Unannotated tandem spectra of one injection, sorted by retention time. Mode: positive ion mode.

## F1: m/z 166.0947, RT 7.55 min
166.097 100
124.087 82
142.060 5
108.055 4
120.080 4
149.078 4
148.086 4
107.058 3
126.071 3
81.041 3
147.094 3
150.065 3
107.147 3

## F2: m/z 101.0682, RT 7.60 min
101.071 100
83.088 6

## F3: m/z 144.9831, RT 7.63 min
121.968 100
144.981 20
131.960 12
104.044 4
121.938 3
108.911 2

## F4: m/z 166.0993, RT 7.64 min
166.098 100
124.086 61
149.069 6
125.088 6
107.046 4
84.063 3
82.026 3

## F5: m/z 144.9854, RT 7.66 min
121.966 100
144.982 15
85.040 12
123.965 11
131.959 5
122.969 4

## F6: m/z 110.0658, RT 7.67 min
110.070 100
97.009 28
106.012 28
95.018 12
96.098 11
93.960 9
99.016 8
96.054 7
96.011 7

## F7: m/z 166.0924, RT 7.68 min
124.086 100
125.087 20
107.059 7
139.093 6
123.092 6
108.041 4
162.010 3

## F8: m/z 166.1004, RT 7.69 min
124.087 100
166.098 76
107.064 22
125.073 9
148.090 7
82.026 5
149.033 5
85.034 5
83.060 4
120.081 4
81.042 3
143.994 3

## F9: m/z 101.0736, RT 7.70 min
101.070 100
83.085 11
98.011 8

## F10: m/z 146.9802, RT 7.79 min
123.964 100
146.981 22
104.047 17
133.961 14
130.022 9
122.952 6
128.995 4
131.961 4

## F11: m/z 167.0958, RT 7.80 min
124.087 100
125.079 38
167.098 31
126.075 8
111.092 7
109.072 5
81.043 4

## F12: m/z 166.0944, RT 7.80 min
166.097 100
124.087 41
125.084 7
148.084 6
84.044 5
120.053 3
133.973 2
139.983 2
149.079 2

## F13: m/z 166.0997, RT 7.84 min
124.086 100
166.098 81
125.072 13
148.086 7
149.085 4
123.077 4
148.059 4
150.070 3
139.085 3
107.061 3
124.043 3

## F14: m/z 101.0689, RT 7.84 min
101.071 100
83.087 10
97.032 9
89.003 7

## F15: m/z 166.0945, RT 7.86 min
124.087 100
107.059 14
125.081 10
81.050 5
148.101 5
108.066 4
151.003 4
84.044 3
107.961 3
148.076 2

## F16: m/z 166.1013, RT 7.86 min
166.098 100
124.088 98
125.073 17
83.063 8
126.070 7
84.065 6
137.099 6
107.062 5
149.066 5
81.041 4
120.962 4
152.004 3
148.090 3

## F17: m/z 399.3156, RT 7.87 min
399.313 100
135.000 12
263.241 10
383.935 10
133.975 9
396.953 8
397.297 8
397.326 8
216.928 8
329.290 8
207.975 7
184.883 7
177.982 6
397.164 6
360.006 6
80.950 6
229.980 5
373.090 5
397.260 5

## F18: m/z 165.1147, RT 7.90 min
124.086 100
165.115 46
82.067 9
149.069 9
107.051 9
106.061 8
125.092 8
120.973 8
137.080 8
142.966 7
120.083 7
123.091 5

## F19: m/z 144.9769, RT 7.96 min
121.966 100
131.961 16
123.964 15
144.978 15
85.040 8
122.968 3
117.068 2
121.918 2

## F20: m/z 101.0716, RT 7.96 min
101.071 100
98.007 5

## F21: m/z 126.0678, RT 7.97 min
126.067 100
84.057 36
124.087 24
116.971 23
85.077 20
124.114 14
83.062 11
86.037 11
118.969 11
119.960 11

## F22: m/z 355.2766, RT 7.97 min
331.300 100
332.295 47
158.968 41
131.086 38
117.069 32
228.858 32
77.006 27
232.135 23
80.946 21
142.118 21
99.061 20
113.081 20
145.072 20
197.102 20
170.152 18
353.089 18
79.024 16
216.188 16
312.757 15
349.315 15
177.127 14
349.268 14
353.256 14

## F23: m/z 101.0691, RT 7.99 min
101.070 100
83.085 4

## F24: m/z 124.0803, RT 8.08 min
83.062 100
107.061 62
84.045 36
101.888 21

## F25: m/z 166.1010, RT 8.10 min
166.097 100
124.087 82
125.086 11
148.090 5
125.111 3
84.047 3
83.059 2
120.081 2
123.081 2
81.044 2
148.068 2
115.964 2
149.081 2

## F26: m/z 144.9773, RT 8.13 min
121.967 100
131.962 14
123.963 4
122.970 3
85.040 3

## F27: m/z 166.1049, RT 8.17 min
124.087 100
125.084 20
148.087 18
83.060 18
150.065 10
122.061 5
149.086 5
84.044 5
126.073 4
84.079 4
108.058 4
124.957 4
133.968 3
121.078 3
80.950 3
149.110 3
107.055 3

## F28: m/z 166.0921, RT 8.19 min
124.087 100
125.081 15
148.089 11
107.058 8
86.014 7
148.061 5
110.038 5
121.080 5
123.090 4
81.042 4
120.081 3
149.093 3
149.075 3
84.046 3

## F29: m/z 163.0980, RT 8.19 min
163.098 100
105.036 26
122.069 21
147.086 12
153.045 8
123.068 6
90.973 6
124.088 6
148.086 6

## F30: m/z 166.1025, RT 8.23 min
124.087 100
148.086 10
125.089 7
121.100 4
80.975 3
107.063 3
83.064 3
126.074 3
80.950 3
85.054 2
109.078 2

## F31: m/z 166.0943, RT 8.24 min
166.098 100
124.087 51
125.089 9
148.086 8
83.061 3
149.089 3
124.062 2
81.023 2
138.096 2
107.064 2
151.017 2
84.081 1
81.065 1
126.102 1
84.064 1
81.042 1
109.051 1

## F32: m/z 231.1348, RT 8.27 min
148.088 100
184.893 86
190.103 59
135.966 51
147.065 42
189.112 41
216.113 36
173.082 34
161.099 33
185.892 30
229.143 27
134.096 25
215.118 25
150.080 24
214.101 24
141.065 23
149.082 23
175.043 23
190.903 21
187.119 20
150.105 19
203.098 18

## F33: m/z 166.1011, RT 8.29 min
166.099 100
124.088 76
83.063 10
148.087 8
125.072 5
125.087 5
149.074 5
81.042 3
151.014 3
108.069 2
134.886 2
83.084 2
150.058 2

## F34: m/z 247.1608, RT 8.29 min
124.087 100
165.119 6
139.051 5
136.089 4
107.058 4
125.083 4
149.084 4
125.858 3
218.101 3
245.100 3
133.164 3
207.085 3
207.120 3

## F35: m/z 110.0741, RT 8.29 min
110.071 100
97.010 30
106.018 17
88.006 5
107.018 4

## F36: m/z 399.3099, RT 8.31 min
399.307 100
123.041 12
287.949 8
397.292 7
397.236 7
246.155 7
170.032 7
309.937 7
381.288 7
218.079 6
233.005 6
379.321 6
314.870 5
175.104 5
208.915 5
121.067 5
245.914 5
311.290 5
341.150 5
364.254 5
215.948 4
295.202 4
206.891 4
352.972 4
162.885 4
283.284 4
387.009 4
235.962 4

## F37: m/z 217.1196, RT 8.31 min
80.950 100
133.065 54
134.076 44
90.953 43
174.099 36
151.986 31
200.083 27
176.086 26
194.096 26
186.100 24

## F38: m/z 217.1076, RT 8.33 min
217.107 100
80.949 21
174.105 14
148.934 11
169.956 10
149.076 9
176.116 9
200.096 8
194.124 8
100.956 8
93.046 7
150.070 7
162.095 6
174.129 6
82.945 6
175.110 5
176.056 5

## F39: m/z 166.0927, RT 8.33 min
124.087 100
125.081 9
148.093 7
83.063 5
150.066 5
107.062 4
149.083 4
81.043 3
84.045 3
126.076 3
85.039 3
107.046 3

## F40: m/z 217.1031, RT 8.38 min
175.057 100
80.954 94
175.096 68
136.083 43
212.080 43
215.123 43
169.953 37
199.085 37
115.044 33

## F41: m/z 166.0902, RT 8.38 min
124.089 100
148.082 6
125.079 6
107.067 6
150.070 5
148.065 5
149.071 5
125.108 5
149.090 5
84.045 4
83.062 3
102.058 3
122.086 3
126.057 3
85.040 2
120.079 2

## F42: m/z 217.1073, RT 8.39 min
217.107 100
80.950 30
177.107 11
80.933 10
162.088 9
175.097 9
160.099 8
158.061 8
169.027 8
90.978 6
162.113 5

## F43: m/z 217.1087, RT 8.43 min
217.110 100
80.945 15
178.107 11
90.980 8
173.101 7
195.097 7
199.126 6
158.066 6
117.058 5
159.052 5

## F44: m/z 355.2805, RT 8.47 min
355.284 100
184.891 15
163.109 12
113.063 11
285.065 10
80.949 9
233.029 8
283.163 8
321.138 8
158.962 7
281.171 7
353.192 7
218.916 6
269.134 6

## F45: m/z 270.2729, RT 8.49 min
231.126 100
149.068 96
230.142 72
109.074 57
195.011 52
228.061 52
141.131 48
193.025 46
200.945 33
174.987 30

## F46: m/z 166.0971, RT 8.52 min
166.096 100
124.087 79
148.087 15
125.083 7
83.061 5
149.071 3
107.086 3
123.091 2
124.054 2
97.077 2
121.072 2
85.040 2
107.059 2

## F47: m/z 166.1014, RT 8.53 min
124.087 100
148.086 15
125.082 9
123.088 5
107.060 5
85.041 5
82.032 4
84.057 3
135.092 3
125.104 3
84.043 2
120.877 2
109.003 2
120.081 2
110.100 2

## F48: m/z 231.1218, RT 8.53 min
231.123 100
148.087 42
184.888 40
149.068 33
147.013 23
171.100 23
174.092 20
121.972 19
132.067 19
172.109 18
185.896 17
191.093 17
87.015 16
189.113 16
174.015 15
117.960 14
162.909 14
189.077 14
124.086 14
190.058 13
190.138 13
205.964 12
150.051 11

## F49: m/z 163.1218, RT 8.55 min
148.084 100
163.122 89
124.095 49
121.080 48
123.082 38
128.930 37
147.092 37
138.073 33
105.029 29
125.073 28
104.991 23
116.964 19
136.053 19
119.973 18
137.104 18

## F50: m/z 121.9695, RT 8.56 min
121.966 100
83.060 8

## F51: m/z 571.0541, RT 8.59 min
571.059 100
337.107 41
233.173 26
90.975 23
81.031 22
226.956 21
536.918 16
175.134 16
175.099 15
318.788 14
568.401 12
423.235 12
569.407 12
186.127 11
399.942 11
549.791 11
569.346 11
371.239 11
567.379 11
119.111 10
302.705 10
302.729 10
553.588 10
568.574 10
569.224 10
195.966 10
255.928 10
297.907 10

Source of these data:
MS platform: impact
Method: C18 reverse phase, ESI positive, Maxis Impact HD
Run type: blank
Title: Malawi Legume Study
Accession: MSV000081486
